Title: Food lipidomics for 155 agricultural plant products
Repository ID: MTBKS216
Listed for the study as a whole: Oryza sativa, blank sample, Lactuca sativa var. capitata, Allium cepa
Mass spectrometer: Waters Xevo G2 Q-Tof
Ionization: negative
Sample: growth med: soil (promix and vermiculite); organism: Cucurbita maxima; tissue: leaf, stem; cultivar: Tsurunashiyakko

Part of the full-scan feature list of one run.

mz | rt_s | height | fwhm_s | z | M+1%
637.431 | 148 | 4.6e2 | 2 | - | -
106.042 | 148 | 3.4e2 | 2 | - | -
324.717 | 148 | 2.2e2 | 2 | - | -
162.838 | 149 | 3.9e2 | 4 | - | -
691.441 | 149 | 3.4e2 | 2 | - | -
454.138 | 149 | 3.4e2 | 3 | - | -
142.887 | 149 | 2.2e2 | 1 | - | -
762.247 | 149 | 3.0e2 | 6 | - | -
456.131 | 149 | 2.8e2 | 2 | - | -
127.047 | 149 | 3.2e2 | 1 | - | -
187.861 | 149 | 2.3e2 | 3 | - | -
764.257 | 150 | 3.1e2 | 2 | - | -
137.035 | 150 | 2.6e2 | 1 | - | -
320.714 | 150 | 2.6e2 | 2 | - | -
851.522 | 150 | 4.6e2 | 3 | - | -
158.974 | 150 | 2.6e2 | 3 | - | -
851.509 | 150 | 5.8e2 | 3 | - | -
1155.990 | 150 | 5.2e2 | 1 | - | -
375.305 | 150 | 2.5e2 | 2 | - | -
144.880 | 151 | 4.8e2 | 3 | - | -
158.979 | 151 | 3.2e2 | 2 | - | -
610.382 | 151 | 2.2e2 | 3 | - | -
868.505 | 151 | 1.9e2 | 2 | - | -
253.217 | 151 | 6.3e2 | 4 | - | -
841.499 | 151 | 2.2e2 | 3 | - | -
760.252 | 151 | 5.3e2 | 3 | - | -
691.437 | 151 | 4.7e2 | 3 | - | -
842.484 | 151 | 2.6e2 | 2 | - | -
100.932 | 152 | 5.4e2 | 2 | - | -
485.279 | 152 | 3.1e2 | 2 | - | -
127.051 | 152 | 2.0e2 | 1 | - | -
695.464 | 152 | 2.7e2 | 2 | - | -
673.481 | 152 | 2.5e2 | 2 | - | -
187.858 | 152 | 1.9e2 | 3 | - | -
662.429 | 152 | 2.4e2 | 1 | - | -
199.806 | 152 | 3.1e2 | 5 | - | -
647.438 | 152 | 2.7e2 | 2 | - | -
761.272 | 152 | 2.4e2 | 1 | - | -
670.464 | 153 | 3.2e2 | 3 | - | -
320.718 | 154 | 3.3e2 | 5 | - | -
797.481 | 154 | 3.2e2 | 2 | - | -
141.869 | 154 | 2.3e2 | 4 | - | -
796.487 | 154 | 5.2e2 | 2 | - | -
697.396 | 154 | 2.9e2 | 2 | - | -
142.886 | 154 | 2.7e2 | 2 | - | -
160.840 | 155 | 4.4e2 | 3 | - | -
324.708 | 155 | 2.0e2 | 4 | - | -
796.472 | 155 | 5.2e2 | 3 | - | -
130.039 | 155 | 2.2e2 | 2 | - | -
100.932 | 156 | 4.9e2 | 2 | - | -
636.405 | 156 | 2.9e2 | 2 | - | -
210.949 | 156 | 3.1e2 | 1 | - | -
226.899 | 156 | 2.3e2 | 2 | - | -
916.559 | 156 | 4.6e2 | 5 | - | -
868.533 | 156 | 3.1e2 | 2 | - | -
195.812 | 156 | 7.2e2 | 6 | - | -
691.437 | 156 | 3.6e2 | 3 | - | -
162.840 | 157 | 4.3e2 | 4 | - | -
854.483 | 157 | 2.0e2 | 4 | - | -
917.553 | 157 | 2.6e2 | 3 | - | -
784.476 | 157 | 5.7e2 | 2 | - | -
142.882 | 157 | 3.1e2 | 4 | - | -
672.469 | 157 | 2.6e2 | 3 | - | -
160.838 | 158 | 5.2e2 | 2 | - | -
144.880 | 158 | 2.8e2 | 3 | - | -
867.513 | 158 | 2.3e2 | 3 | - | -
255.824 | 158 | 7.1e2 | 4 | - | -
174.953 | 158 | 2.2e2 | 5 | - | -
132.865 | 158 | 2.0e2 | 2 | - | -
442.071 | 159 | 3.0e2 | 2 | - | -
223.840 | 159 | 2.7e2 | 4 | - | -
697.469 | 159 | 2.0e2 | 3 | - | -
693.454 | 160 | 5.5e2 | 7 | - | -
1065.554 | 160 | 3.9e2 | 3 | - | -
635.392 | 161 | 3.7e2 | 6 | - | -
636.397 | 161 | 3.2e2 | 3 | - | -
144.881 | 161 | 2.4e2 | 2 | - | -
408.159 | 161 | 2.3e2 | 4 | - | -
646.419 | 161 | 5.1e2 | 4 | - | -
760.251 | 161 | 4.8e2 | 3 | 1 | 53
691.429 | 161 | 3.6e2 | 4 | - | -
1031.570 | 161 | 1.9e2 | 3 | - | -
987.552 | 162 | 5.3e2 | 4 | - | -
158.977 | 162 | 4.8e2 | 5 | - | -
253.219 | 162 | 3.0e2 | 2 | - | -
950.556 | 162 | 2.0e2 | 4 | - | -
951.572 | 163 | 6.3e2 | 3 | - | -
134.865 | 163 | 4.4e2 | 1 | - | -
259.814 | 163 | 3.2e2 | 2 | - | -
1030.561 | 163 | 3.0e2 | 2 | - | -
989.544 | 163 | 2.1e2 | 3 | - | -
142.882 | 163 | 2.0e2 | 2 | - | -
1006.540 | 163 | 3.6e2 | 4 | - | -
100.931 | 163 | 4.9e2 | 2 | - | -
1066.550 | 163 | 3.1e2 | 2 | - | -
952.574 | 163 | 5.0e2 | 6 | - | -
144.884 | 163 | 3.6e2 | 3 | - | -
182.839 | 164 | 2.0e2 | 2 | - | -
255.823 | 164 | 6.2e2 | 2 | - | -
162.838 | 164 | 2.0e2 | 2 | - | -
671.469 | 164 | 4.8e2 | 3 | - | -
261.894 | 164 | 2.8e2 | 2 | - | -
1005.551 | 164 | 2.8e2 | 2 | - | -
199.805 | 164 | 5.4e2 | 9 | - | -
160.837 | 164 | 2.9e2 | 2 | - | -
106.038 | 164 | 2.6e2 | 2 | - | -
160.842 | 165 | 3.6e2 | 3 | - | -
322.719 | 165 | 3.2e2 | 2 | - | -
465.308 | 165 | 5.4e2 | 4 | - | -
854.525 | 166 | 3.9e2 | 5 | - | -
757.466 | 166 | 3.1e2 | 4 | - | -
169.875 | 166 | 2.7e2 | 3 | - | -
137.011 | 166 | 2.5e2 | 1 | - | -
670.454 | 166 | 5.1e2 | 3 | - | -
744.473 | 166 | 2.4e2 | 2 | - | -
832.490 | 166 | 2.7e2 | 3 | - | -
848.522 | 167 | 5.5e2 | 3 | - | -
322.714 | 167 | 4.4e2 | 3 | - | -
261.890 | 167 | 2.4e2 | 2 | - | -
134.035 | 167 | 1.9e2 | 4 | - | -
858.432 | 167 | 2.9e2 | 1 | - | -
998.571 | 167 | 2.6e2 | 1 | - | -
798.484 | 167 | 2.4e2 | 1 | - | -
831.503 | 167 | 3.9e2 | 2 | - | -
259.818 | 168 | 2.2e2 | 1 | - | -
160.841 | 168 | 5.5e2 | 2 | - | -
671.472 | 168 | 3.8e2 | 2 | - | -
263.891 | 168 | 2.2e2 | 4 | - | -
255.232 | 169 | 3.3e2 | 2 | - | -
670.459 | 169 | 3.7e2 | 3 | - | -
320.718 | 169 | 2.9e2 | 4 | - | -
158.973 | 169 | 4.2e2 | 3 | - | -
758.463 | 169 | 2.0e2 | 2 | - | -
162.843 | 170 | 2.8e2 | 3 | - | -
255.819 | 170 | 5.3e2 | 4 | - | -
833.500 | 170 | 2.0e2 | 2 | - | -
827.510 | 170 | 3.7e2 | 5 | - | -
144.882 | 170 | 3.2e2 | 6 | - | -
835.521 | 170 | 4.1e2 | 1 | - | -
693.447 | 171 | 5.5e2 | 2 | - | -
835.505 | 171 | 3.5e2 | 2 | - | -
691.433 | 171 | 5.7e2 | 8 | - | -
864.577 | 171 | 5.7e2 | 3 | - | -
182.838 | 171 | 2.3e2 | 3 | - | -
910.583 | 171 | 5.0e2 | 2 | - | -
998.571 | 171 | 3.2e2 | 2 | - | -
929.604 | 171 | 2.5e2 | 7 | - | -
762.242 | 171 | 2.3e2 | 1 | - | -
100.932 | 172 | 8.0e2 | 3 | - | -
936.547 | 172 | 2.8e2 | 2 | - | -
898.588 | 172 | 2.5e2 | 3 | - | -
954.517 | 172 | 4.5e2 | 5 | - | -
127.049 | 172 | 2.3e2 | 5 | - | -
355.161 | 172 | 6.3e2 | 2 | - | -
124.055 | 172 | 4.1e2 | 3 | - | -
928.577 | 173 | 3.3e2 | 4 | - | -
924.523 | 173 | 2.6e2 | 2 | - | -
864.592 | 174 | 3.7e2 | 3 | - | -
384.166 | 174 | 2.2e2 | 4 | - | -
418.071 | 174 | 2.1e2 | 4 | - | -
850.549 | 174 | 4.6e2 | 4 | - | -
955.516 | 174 | 2.6e2 | 4 | - | -
847.510 | 175 | 4.2e2 | 3 | 1 | 67
946.612 | 175 | 3.1e2 | 2 | - | -
832.496 | 175 | 6.9e2 | 1 | - | -
134.036 | 175 | 2.2e2 | 2 | - | -
197.810 | 175 | 8.0e2 | 5 | - | -
809.463 | 176 | 5.3e2 | 1 | - | -
158.977 | 176 | 5.3e2 | 7 | - | -
277.212 | 176 | 3.3e2 | 2 | - | -
142.881 | 176 | 2.5e2 | 4 | - | -
697.483 | 176 | 2.5e2 | 2 | - | -
671.464 | 176 | 5.9e2 | 2 | - | -
837.537 | 176 | 5.2e2 | 1 | - | -
864.574 | 176 | 3.3e2 | 2 | - | -
965.496 | 176 | 3.6e2 | 3 | - | -
998.574 | 176 | 3.6e2 | 2 | - | -
850.535 | 176 | 3.3e2 | 3 | - | -
887.490 | 176 | 2.4e2 | 2 | - | -
914.381 | 176 | 2.4e2 | 2 | - | -
833.510 | 176 | 6.9e2 | 3 | - | -
790.520 | 176 | 5.9e2 | 2 | 1 | 50
844.489 | 176 | 5.1e2 | 2 | - | -
828.504 | 176 | 4.7e2 | 1 | - | -
402.333 | 177 | 6.2e2 | 1 | - | -
605.403 | 177 | 6.2e2 | 2 | - | -
904.480 | 177 | 5.4e2 | 4 | 1 | 45
823.477 | 177 | 5.0e2 | 5 | - | -
670.451 | 177 | 3.6e2 | 6 | - | -
513.306 | 177 | 2.6e2 | 2 | - | -
444.087 | 177 | 2.4e2 | 3 | - | -
402.340 | 177 | 4.9e2 | 3 | - | -
997.583 | 177 | 3.9e2 | 2 | - | -
888.481 | 177 | 2.8e2 | 6 | - | -
618.407 | 178 | 6.3e2 | 4 | - | -
831.487 | 178 | 4.9e2 | 3 | - | -
607.377 | 178 | 5.7e2 | 3 | - | -
837.535 | 178 | 4.7e2 | 3 | - | -
381.175 | 178 | 2.6e2 | 2 | - | -
829.520 | 178 | 2.0e2 | 3 | - | -
